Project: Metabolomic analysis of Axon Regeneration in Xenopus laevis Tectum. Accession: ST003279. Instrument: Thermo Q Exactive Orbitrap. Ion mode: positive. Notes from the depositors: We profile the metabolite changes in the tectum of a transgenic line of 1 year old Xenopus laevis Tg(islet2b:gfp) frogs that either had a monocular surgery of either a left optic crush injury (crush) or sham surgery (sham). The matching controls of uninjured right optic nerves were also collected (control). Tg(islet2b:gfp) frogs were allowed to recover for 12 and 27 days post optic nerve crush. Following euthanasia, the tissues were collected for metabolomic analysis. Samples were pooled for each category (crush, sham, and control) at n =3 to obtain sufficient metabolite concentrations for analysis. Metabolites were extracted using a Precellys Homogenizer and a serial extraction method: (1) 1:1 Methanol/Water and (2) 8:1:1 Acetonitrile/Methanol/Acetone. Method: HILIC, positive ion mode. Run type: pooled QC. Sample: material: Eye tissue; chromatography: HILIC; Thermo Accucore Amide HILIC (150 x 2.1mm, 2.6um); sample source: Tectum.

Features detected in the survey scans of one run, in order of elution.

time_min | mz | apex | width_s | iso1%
0.15 | 86.0967 | 4.0e5 | 3 | -
0.17 | 146.1170 | 3.9e5 | 2 | -
0.17 | 83.0607 | 3.6e5 | 3 | -
0.17 | 167.1537 | 3.3e5 | 2 | 21
0.17 | 353.1439 | 2.5e5 | 12 | 25
0.17 | 87.1001 | 2.2e5 | 3 | -
0.17 | 75.1002 | 1.7e5 | 6 | -
0.17 | 79.9901 | 1.6e5 | 3 | -
0.17 | 103.0948 | 1.1e5 | 3 | -
0.17 | 476.3048 | 9.8e4 | 13 | 27
0.17 | 69.0453 | 9.8e4 | 3 | -
0.17 | 308.2420 | 7.7e4 | 12 | 24
0.17 | 611.3729 | 6.4e4 | 13 | -
0.17 | 506.3225 | 4.7e4 | 12 | -
0.17 | 94.0653 | 3.5e4 | 7 | -
0.17 | 106.0652 | 3.4e4 | 5 | -
0.17 | 334.3364 | 3.4e4 | 11 | -
0.19 | 126.1275 | 7.9e4 | 3 | -
0.19 | 284.3379 | 6.6e4 | 10 | -
0.19 | 119.1178 | 6.6e4 | 4 | -
0.19 | 361.3642 | 6.4e4 | 12 | 17
0.19 | 242.2833 | 6.1e4 | 12 | -
0.19 | 453.2078 | 5.7e4 | 11 | -
0.19 | 146.9799 | 4.8e4 | 3 | -
0.19 | 279.0832 | 4.2e4 | 12 | 20
0.19 | 371.0908 | 4.1e4 | 9 | -
0.19 | 284.3195 | 3.4e4 | 4 | -
0.19 | 719.3507 | 3.3e4 | 12 | -
0.20 | 621.4380 | 5.7e4 | 12 | 22
0.20 | 708.4867 | 5.6e4 | 13 | 44
0.20 | 520.3308 | 5.1e4 | 13 | 28
0.20 | 481.2601 | 4.1e4 | 13 | -
0.20 | 516.3876 | 4.1e4 | 12 | -
0.20 | 581.3637 | 3.4e4 | 13 | -
0.22 | 83.0608 | 3.9e5 | 3 | 4
0.22 | 432.2787 | 1.7e5 | 13 | 18
0.22 | 372.2577 | 7.4e4 | 12 | -
0.22 | 577.4120 | 6.9e4 | 13 | -
0.22 | 472.3615 | 6.5e4 | 12 | -
0.22 | 567.3468 | 5.9e4 | 13 | -
0.22 | 437.2340 | 5.2e4 | 13 | -
0.22 | 416.2838 | 5.0e4 | 9 | -
0.22 | 550.3485 | 4.0e4 | 9 | 35
0.22 | 656.3917 | 3.7e4 | 13 | -
0.22 | 87.0920 | 3.4e4 | 6 | -
0.22 | 560.4136 | 3.2e4 | 12 | -
0.25 | 139.1225 | 3.1e5 | 12 | 8
0.25 | 217.1039 | 2.8e5 | 4 | 9
0.25 | 233.2004 | 2.8e5 | 12 | 16
0.25 | 273.1661 | 2.6e5 | 4 | 12
0.25 | 305.1558 | 2.6e5 | 12 | 12
0.25 | 261.1299 | 2.2e5 | 8 | 10
0.25 | 215.1246 | 1.8e5 | 4 | 8
0.25 | 118.0861 | 1.8e5 | 4 | -
0.25 | 132.1015 | 1.8e5 | 4 | -
0.25 | 256.1745 | 1.4e5 | 12 | -
0.25 | 155.1439 | 1.2e5 | 4 | -
0.25 | 144.9816 | 1.2e5 | 4 | -
0.25 | 313.1972 | 1.1e5 | 12 | -
0.25 | 337.1450 | 9.3e4 | 4 | 27
0.25 | 119.1177 | 9.1e4 | 4 | -
0.25 | 141.1381 | 9.1e4 | 7 | -
0.25 | 153.1381 | 9.0e4 | 4 | -
0.25 | 208.1172 | 7.8e4 | 8 | -
0.25 | 195.1220 | 6.3e4 | 5 | -
0.25 | 173.0779 | 5.8e4 | 4 | -
0.25 | 270.2781 | 5.8e4 | 11 | -
0.25 | 212.1485 | 5.6e4 | 9 | -
0.25 | 277.1038 | 5.1e4 | 4 | -
0.25 | 255.1556 | 5.1e4 | 4 | -
0.25 | 233.0777 | 5.0e4 | 4 | -
0.25 | 129.1383 | 4.7e4 | 4 | -
0.25 | 127.1227 | 4.6e4 | 4 | -
0.25 | 251.1843 | 4.6e4 | 5 | -
0.25 | 239.1479 | 4.5e4 | 9 | -
0.25 | 150.1272 | 4.4e4 | 4 | -
0.25 | 314.3040 | 4.2e4 | 12 | -
0.25 | 158.1534 | 4.1e4 | 5 | -
0.25 | 122.0962 | 3.9e4 | 4 | -
0.25 | 301.0739 | 3.4e4 | 7 | -
0.25 | 202.1794 | 3.3e4 | 9 | -
0.26 | 263.0879 | 3.1e5 | 12 | 20
0.26 | 282.3144 | 2.9e5 | 5 | 18
0.26 | 118.1225 | 2.9e5 | 5 | -
0.26 | 360.3609 | 2.8e5 | 12 | -
0.26 | 300.3248 | 2.7e5 | 8 | 19
0.26 | 203.1747 | 2.4e5 | 5 | 10
0.26 | 125.1071 | 2.3e5 | 12 | -
0.26 | 286.3366 | 2.0e5 | 12 | 7
0.26 | 318.2909 | 1.9e5 | 12 | 19
0.26 | 349.1819 | 1.5e5 | 12 | 13
0.26 | 299.3126 | 1.4e5 | 12 | -
0.26 | 116.1068 | 1.4e5 | 5 | -
0.26 | 346.3090 | 1.2e5 | 9 | -
0.26 | 277.1130 | 1.2e5 | 12 | -
0.26 | 228.2678 | 1.1e5 | 12 | -
0.26 | 342.3352 | 1.1e5 | 5 | -
0.26 | 365.1557 | 9.1e4 | 11 | 19
0.26 | 393.2079 | 9.0e4 | 13 | 17
0.26 | 126.1274 | 8.4e4 | 5 | -
